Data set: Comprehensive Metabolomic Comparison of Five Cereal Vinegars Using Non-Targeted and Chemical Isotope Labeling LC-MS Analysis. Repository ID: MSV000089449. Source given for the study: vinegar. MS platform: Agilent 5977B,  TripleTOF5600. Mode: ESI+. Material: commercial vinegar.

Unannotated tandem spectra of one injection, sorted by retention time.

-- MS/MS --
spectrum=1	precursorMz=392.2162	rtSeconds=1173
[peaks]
    57.0742 (4)
    65.0400 (3)
    116.0660 (13)
    121.0284 (14)
    132.0838 (17)
    133.1054 (4)
    149.0217 (100)
    150.0257 (40)
    150.0900 (25)
    167.0299 (6)
    168.0428 (5)
    178.0872 (21)
    249.1609 (8)
    277.1392 (6)
    359.0768 (7)

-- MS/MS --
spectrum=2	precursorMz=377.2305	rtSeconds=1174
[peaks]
    55.0553 (12)
    151.0136 (58)
    161.1063 (80)
    235.0700 (73)
    249.0762 (100)

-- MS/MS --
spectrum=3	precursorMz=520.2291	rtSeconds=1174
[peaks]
    183.0159 (7)
    282.0450 (25)
    296.1132 (17)
    349.1238 (27)
    352.1721 (37)
    369.1835 (28)
    370.1685 (28)
    370.1888 (38)
    388.1648 (29)
    388.1962 (72)
    430.1621 (30)
    520.2357 (100)

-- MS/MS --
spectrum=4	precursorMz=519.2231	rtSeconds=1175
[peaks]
    225.0589 (5)
    227.0385 (5)
    239.0766 (5)
    241.0577 (12)
    265.0245 (10)
    281.0540 (19)
    326.9687 (10)
    331.1351 (14)
    333.1499 (13)
    341.0087 (4)
    349.1366 (6)
    351.1357 (6)
    351.1578 (56)
    369.1620 (27)
    369.1777 (52)
    387.1824 (100)
    415.0387 (14)
    519.2288 (54)

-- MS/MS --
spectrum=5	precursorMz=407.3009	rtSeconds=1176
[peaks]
    55.0563 (8)
    109.1080 (23)
    117.0691 (12)
    149.1299 (53)
    151.1097 (100)
    159.1133 (27)
    161.1295 (55)
    173.1353 (14)
    243.1911 (68)
    261.2240 (26)
    279.2367 (54)
    363.1905 (62)

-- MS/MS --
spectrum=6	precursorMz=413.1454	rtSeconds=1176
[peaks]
    165.0430 (6)
    167.0588 (49)
    167.0677 (19)
    194.9318 (7)
    195.0517 (29)
    211.0597 (30)
    239.0471 (10)
    251.0879 (8)
    264.1028 (19)
    292.1078 (100)
    297.1033 (8)
    301.1416 (17)
    310.1054 (36)
    310.1225 (46)
    367.1826 (20)
    377.2407 (13)
    395.1802 (10)
    395.2926 (11)

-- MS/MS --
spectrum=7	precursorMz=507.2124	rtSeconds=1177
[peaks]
    218.0952 (4)
    303.0757 (2)
    361.1024 (3)
    417.1688 (5)
    417.2020 (4)
    449.1716 (4)
    461.2013 (21)
    507.2127 (100)

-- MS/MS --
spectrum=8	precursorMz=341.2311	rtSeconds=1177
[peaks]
    91.0563 (36)
    105.0682 (44)
    111.0781 (11)
    121.1000 (16)
    131.0459 (22)
    152.0633 (62)
    153.0721 (13)
    154.0681 (18)
    165.0623 (37)
    168.0863 (46)
    170.0967 (100)
    198.0902 (73)
    210.9960 (10)
    228.0992 (8)
    229.0288 (24)
    229.0378 (11)
    277.1096 (12)
    323.2410 (32)

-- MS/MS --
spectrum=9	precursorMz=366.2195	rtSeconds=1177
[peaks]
    130.0706 (2)
    167.0782 (3)
    178.0601 (2)
    180.0799 (3)
    181.0811 (3)
    182.0833 (3)
    195.0902 (5)
    222.1015 (2)
    234.0961 (2)
    236.1190 (21)
    237.0973 (2)
    237.1256 (10)
    251.1501 (4)
    254.0833 (5)
    278.1624 (6)
    280.1850 (16)
    294.1214 (4)
    366.2189 (100)

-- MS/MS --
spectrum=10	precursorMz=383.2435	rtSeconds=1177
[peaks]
    72.0832 (7)
    91.0543 (4)
    137.0604 (10)
    165.0312 (11)
    211.0185 (25)
    267.0609 (100)
    292.1124 (15)
    323.2080 (31)
    323.2316 (12)
    342.2465 (8)
    365.2740 (33)

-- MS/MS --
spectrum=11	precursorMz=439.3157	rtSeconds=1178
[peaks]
    159.1151 (9)
    170.0996 (2)
    175.0878 (9)
    349.1935 (6)
    403.1788 (3)
    403.2964 (14)
    421.2867 (42)
    439.3150 (100)

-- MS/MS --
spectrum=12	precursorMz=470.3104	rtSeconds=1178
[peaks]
    282.1396 (4)
    322.2712 (4)
    380.2743 (53)
    380.2915 (32)
    452.1708 (20)
    470.3106 (100)

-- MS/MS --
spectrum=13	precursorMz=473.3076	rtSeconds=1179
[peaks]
    383.2769 (100)
    473.3100 (88)

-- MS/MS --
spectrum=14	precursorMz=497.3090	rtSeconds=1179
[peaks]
    479.2565 (100)

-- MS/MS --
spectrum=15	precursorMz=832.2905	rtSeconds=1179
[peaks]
    355.0566 (44)
    439.1340 (98)
    453.1556 (50)
    454.1355 (100)

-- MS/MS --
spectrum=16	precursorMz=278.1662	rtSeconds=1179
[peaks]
    55.9372 (2)
    70.0665 (5)
    79.0570 (4)
    115.0538 (8)
    140.0524 (10)
    145.0529 (5)
    166.0612 (5)
    167.0652 (13)
    192.0759 (4)
    193.0795 (29)
    194.0833 (4)
    195.0923 (100)
    220.0901 (40)
    221.0859 (12)
    234.1033 (28)
    235.1154 (56)
    278.1650 (72)

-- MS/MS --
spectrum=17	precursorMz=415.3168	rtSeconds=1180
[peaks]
    69.0343 (3)
    70.0653 (5)
    97.0641 (6)
    165.0244 (3)
    200.1113 (9)
    223.0847 (17)
    225.0652 (5)
    225.0816 (29)
    263.1262 (16)
    263.1347 (24)
    332.2447 (9)
    333.1709 (12)
    351.1781 (3)
    369.1945 (100)
    379.2916 (17)
    380.2909 (3)
    397.3021 (39)
    415.3130 (42)

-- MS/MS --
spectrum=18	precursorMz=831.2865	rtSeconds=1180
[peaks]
    175.0333 (10)
    453.1511 (2)
    501.2740 (4)
    831.2853 (100)

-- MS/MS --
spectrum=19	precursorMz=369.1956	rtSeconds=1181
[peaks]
    145.0319 (22)
    149.0198 (10)
    159.0565 (5)
    177.0479 (45)
    177.0687 (11)
    179.0815 (8)
    195.0773 (22)
    225.0811 (100)
    238.9907 (25)
    243.0571 (6)
    263.1359 (79)
    281.1029 (35)
    281.1510 (17)
    333.1717 (16)
    333.2562 (7)
    351.1850 (34)
    351.2710 (56)
    369.1918 (86)

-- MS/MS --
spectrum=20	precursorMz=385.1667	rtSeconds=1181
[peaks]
    134.9933 (14)
    140.9582 (10)
    181.0633 (16)
    211.0382 (4)
    214.0524 (13)
    241.0564 (100)
    265.0937 (14)
    279.1114 (44)
    297.1237 (46)
    347.1424 (27)
    349.1584 (44)
    367.1416 (17)
    367.1580 (6)
    385.1625 (83)

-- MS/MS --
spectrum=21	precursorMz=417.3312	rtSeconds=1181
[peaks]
    70.0662 (41)
    121.1033 (6)
    145.0642 (9)
    167.0705 (13)
    181.0466 (10)
    193.0990 (14)
    215.0518 (8)
    231.2011 (8)
    269.1567 (17)
    273.0943 (13)
    316.2650 (23)
    334.2707 (14)
    352.2914 (24)
    371.2023 (20)
    399.1864 (10)
    399.3020 (10)
    399.3302 (21)
    417.3321 (100)

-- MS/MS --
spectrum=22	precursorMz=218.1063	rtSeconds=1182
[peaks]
    59.0092 (4)
    70.0772 (4)
    84.0828 (32)
    110.1001 (4)
    126.0906 (7)
    128.1094 (7)
    156.0984 (9)
    164.1075 (5)
    182.1259 (17)
    200.1292 (100)

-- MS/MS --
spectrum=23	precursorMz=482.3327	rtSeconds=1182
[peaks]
    67.0566 (9)
    95.0896 (3)
    97.1017 (5)
    261.2240 (38)
    279.2333 (100)
    297.2178 (14)
    297.2366 (9)
    297.2520 (27)
    315.2615 (14)
    333.2662 (19)
    482.3262 (6)

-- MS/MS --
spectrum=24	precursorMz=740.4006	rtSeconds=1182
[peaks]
    70.0678 (4)
    217.1286 (25)
    257.1812 (48)
    257.1934 (7)
    337.1523 (20)
    501.3099 (100)
    625.2350 (11)

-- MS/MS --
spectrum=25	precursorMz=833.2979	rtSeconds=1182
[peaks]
    281.0550 (1)
    503.2430 (13)
    503.2704 (5)
    833.3000 (100)

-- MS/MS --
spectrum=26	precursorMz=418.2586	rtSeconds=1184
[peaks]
    55.0543 (2)
    121.0624 (16)
    124.0343 (7)
    124.0461 (11)
    182.1016 (18)
    215.1460 (5)
    277.2166 (16)
    418.2639 (100)

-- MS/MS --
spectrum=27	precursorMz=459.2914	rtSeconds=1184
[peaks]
    72.0821 (5)
    333.1757 (17)
    349.1304 (12)
    459.2903 (100)

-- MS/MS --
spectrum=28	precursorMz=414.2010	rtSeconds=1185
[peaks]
    108.0437 (25)
    120.0742 (18)
    120.0819 (9)
    136.0389 (100)
    193.1406 (45)
    221.1286 (79)
    227.0908 (49)
    230.1465 (50)
    396.2649 (65)

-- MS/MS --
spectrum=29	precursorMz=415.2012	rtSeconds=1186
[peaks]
    181.0500 (7)
    195.0571 (3)
    209.0788 (13)
    225.0856 (7)
    237.0751 (5)
    251.0960 (4)
    255.1735 (7)
    263.0927 (20)
    281.1076 (10)
    299.1180 (12)
    312.1686 (8)
    333.1647 (2)
    351.1850 (8)
    369.1927 (100)
    379.2873 (13)
    397.2941 (7)
    397.3120 (23)
    415.2002 (9)

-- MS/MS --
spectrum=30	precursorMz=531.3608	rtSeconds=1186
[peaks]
    67.0550 (6)
    70.0690 (4)
    169.0623 (6)
    259.2043 (8)
    309.1203 (12)
    316.2512 (33)
    334.2539 (30)
    363.2879 (27)
    363.3078 (85)
    369.1685 (9)
    369.1943 (27)
    370.1752 (18)
    381.3082 (100)
    381.3176 (48)
    387.1790 (9)
    459.3143 (20)
